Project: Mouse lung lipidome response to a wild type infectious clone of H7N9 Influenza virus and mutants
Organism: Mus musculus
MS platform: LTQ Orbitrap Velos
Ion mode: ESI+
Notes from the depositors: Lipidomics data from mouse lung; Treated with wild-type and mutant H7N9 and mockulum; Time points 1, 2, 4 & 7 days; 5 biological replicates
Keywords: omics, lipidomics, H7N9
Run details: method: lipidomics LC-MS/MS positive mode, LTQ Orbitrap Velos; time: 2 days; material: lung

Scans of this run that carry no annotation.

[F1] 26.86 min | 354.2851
103.008 100
175.047 76
266.976 11
294.153 2
309.148 5
337.250 38

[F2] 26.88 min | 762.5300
184.010 13
577.529 100
578.673 4
621.529 12
699.550 7
717.431 9
730.497 5
744.589 5

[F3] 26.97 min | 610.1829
149.045 17
167.055 4
221.084 27
225.043 2
239.095 13
266.998 5
281.051 16
285.010 30
299.062 18
344.976 5
355.070 100
400.985 12
415.036 9
418.996 6
489.057 2

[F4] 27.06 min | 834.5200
184.071 2
207.998 8
341.314 2
355.097 8
356.096 4
357.036 5
627.574 10
649.542 100
650.583 5
667.626 2
693.486 2
736.571 6
737.708 2
747.534 90
748.481 16
774.642 3
775.611 3
790.568 12
798.585 3
816.458 9
817.407 2

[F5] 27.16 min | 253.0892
122.995 5
125.047 4
151.165 9
153.145 6
155.038 4
169.119 8
177.212 3
179.231 5
193.115 32
193.857 3
195.025 55
195.932 4
197.090 6
207.256 19
210.996 96
212.227 2
217.205 18
218.119 2
225.186 5
235.224 100
236.226 11
237.837 2

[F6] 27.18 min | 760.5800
184.008 100
280.993 13
282.084 10
283.061 11
311.352 3
341.091 2
343.074 2
357.050 2
371.131 2
429.154 5
430.106 2
431.138 7
502.272 3
503.217 2
504.195 6
505.225 13
575.522 39
619.556 3
675.191 2
701.369 3
742.498 12
743.458 5

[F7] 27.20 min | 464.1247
97.122 3
113.047 7
139.097 3
177.135 3
181.103 3
197.047 2
215.051 3
334.219 5
365.337 3
383.171 4
401.274 15
403.315 13
404.432 12
406.333 7
419.294 55
427.507 5
428.455 9
429.294 3
445.423 47
446.388 66
447.147 100
448.149 5

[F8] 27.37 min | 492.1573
141.108 3
341.122 3
342.124 2
429.335 7
432.253 4
434.420 3
446.719 8
447.346 100
474.289 23
475.210 7

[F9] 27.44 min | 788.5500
184.073 100
185.077 3
277.180 25
603.534 49
615.462 27
647.489 15

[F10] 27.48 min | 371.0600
129.013 11
146.933 9
161.096 2
195.003 21
241.082 11
259.133 39
268.313 2
294.980 15
311.000 10
313.121 3
325.330 4
326.355 3
328.208 2
329.012 100
330.079 2
353.014 27
355.059 31

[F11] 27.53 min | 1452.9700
291.147 30
319.209 14
335.316 41
341.173 17
351.228 15
361.381 37
421.315 16
425.302 39
439.293 25
513.364 16
591.357 16
599.478 17
601.687 18
850.613 14
871.580 16
951.751 20
1101.897 16
1215.977 23
1303.998 28
1392.843 18
1410.064 16
1436.082 100

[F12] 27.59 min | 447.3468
99.099 20
141.047 69
149.017 8
289.106 100
293.344 2
307.170 39
317.250 2
343.041 4
366.279 3
384.316 5
387.422 3
389.203 5
402.412 16
411.504 4
415.203 2
429.285 27
430.418 16
431.116 63

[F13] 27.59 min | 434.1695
95.084 2
97.898 2
98.984 35
100.113 4
121.101 3
123.081 3
132.906 2
140.830 2
143.152 2
154.906 2
157.955 2
163.061 11
175.067 2
210.950 5
226.128 2
236.203 2
237.079 100

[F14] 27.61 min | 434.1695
123.103 2
168.924 2
237.029 32
321.003 5
322.106 3
322.866 10
324.916 4
371.255 5
385.050 100
386.132 2
389.293 6
399.200 4
415.435 4
416.428 18
417.194 31

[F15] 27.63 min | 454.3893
95.030 7
135.027 100
351.733 2
391.248 64
394.218 3
396.316 2
409.375 32
436.416 14
437.358 14

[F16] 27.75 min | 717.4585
94.919 6
97.106 5
107.042 6
127.125 6
135.081 13
174.977 5
184.073 100
191.143 67
214.015 6
274.747 7
418.496 6
421.800 5
429.249 5
551.794 7
687.253 6

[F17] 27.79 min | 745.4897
163.180 4
184.062 4
191.117 55
269.174 4
325.235 5
410.273 21
452.221 5
466.353 6
508.411 7
531.534 6
532.285 28
560.434 3
587.760 5
588.423 27
604.538 11
644.366 76
645.052 4
685.606 5
686.834 4
700.464 100
701.503 7
727.692 15

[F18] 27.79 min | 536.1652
147.066 5
149.045 59
167.055 13
221.084 11
223.063 10
225.043 5
239.095 6
281.051 80
299.062 100
326.966 5
341.018 9
344.976 21
355.070 2
359.029 14
415.037 47
503.105 2

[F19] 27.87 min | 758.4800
183.992 100
221.036 2
281.007 41
282.167 3
341.010 11
353.087 2
355.119 8
392.332 4
415.062 4
429.111 25
502.397 2
503.108 50
504.134 6
519.265 3
573.563 7
575.557 3
617.627 6
660.619 4
698.400 5
699.581 11
740.484 9
741.436 6

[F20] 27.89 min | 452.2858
231.071 2
258.266 5
279.165 3
295.318 2
353.373 3
378.176 3
389.316 11
392.317 5
393.486 3
407.283 100
408.161 2
416.369 6
433.371 4
434.370 51
435.399 17

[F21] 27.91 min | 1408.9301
291.160 12
309.031 12
317.207 16
335.194 23
343.268 20
377.303 11
387.111 17
395.217 12
423.510 13
441.322 12
463.372 16
503.226 13
775.627 12
863.570 12
865.528 16
907.842 11
951.709 15
969.505 19
995.173 16
1084.169 11
1265.784 12
1391.937 100

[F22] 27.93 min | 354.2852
103.056 100
175.009 67
267.004 7
309.243 6
336.364 9
337.188 31

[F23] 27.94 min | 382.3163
103.076 100
119.071 5
122.945 4

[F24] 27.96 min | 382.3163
87.057 3
103.011 100
175.047 59
294.226 2
308.246 4
319.344 3
322.280 10
325.351 3
337.211 33
337.940 3
340.899 2
346.035 6
364.279 32
365.282 11

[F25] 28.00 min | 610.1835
149.045 18
167.056 3
184.073 2
221.084 29
225.043 3
239.095 12
266.999 5
281.051 15
285.010 38
299.062 20
311.294 15
344.976 6
355.070 100
400.984 14
415.036 10
418.995 6

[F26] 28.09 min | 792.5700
91.053 3
95.085 4
100.113 3
109.100 2
184.073 100
185.077 14
186.077 5
193.161 2
196.020 2
341.303 2
382.117 2
465.236 9
509.204 8
562.701 2
605.541 4
607.558 21
651.479 7
752.184 2

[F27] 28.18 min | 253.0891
110.937 4
127.063 3
129.149 3
151.088 7
153.173 4
165.105 7
169.087 10
177.116 5
179.134 5
191.160 3
193.028 18
195.017 49
195.940 4
197.037 15
207.170 8
210.954 100
217.216 13
223.213 3
225.180 6
234.291 3
235.140 97
236.102 4

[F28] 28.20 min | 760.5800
184.015 100
185.132 3
281.033 13
282.030 6
283.105 8
341.049 4
342.135 3
355.143 2
429.190 4
430.131 5
431.117 6
503.205 5
504.273 3
505.218 13
506.188 4
575.579 55
619.661 3
715.626 4
717.514 2
720.058 3
742.617 13
743.594 7

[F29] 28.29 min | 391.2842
113.077 40
148.945 93
166.962 21
251.133 3
261.003 28
279.130 100
333.199 3
373.314 7

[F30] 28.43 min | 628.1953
203.160 2
207.040 8
223.079 32
225.226 2
240.896 5
267.207 2
269.235 3
281.145 4
297.161 3
341.316 70
342.344 19
343.374 3
355.047 18
371.102 100
389.029 7
445.099 33
570.719 2
593.165 38
610.459 11
611.332 10
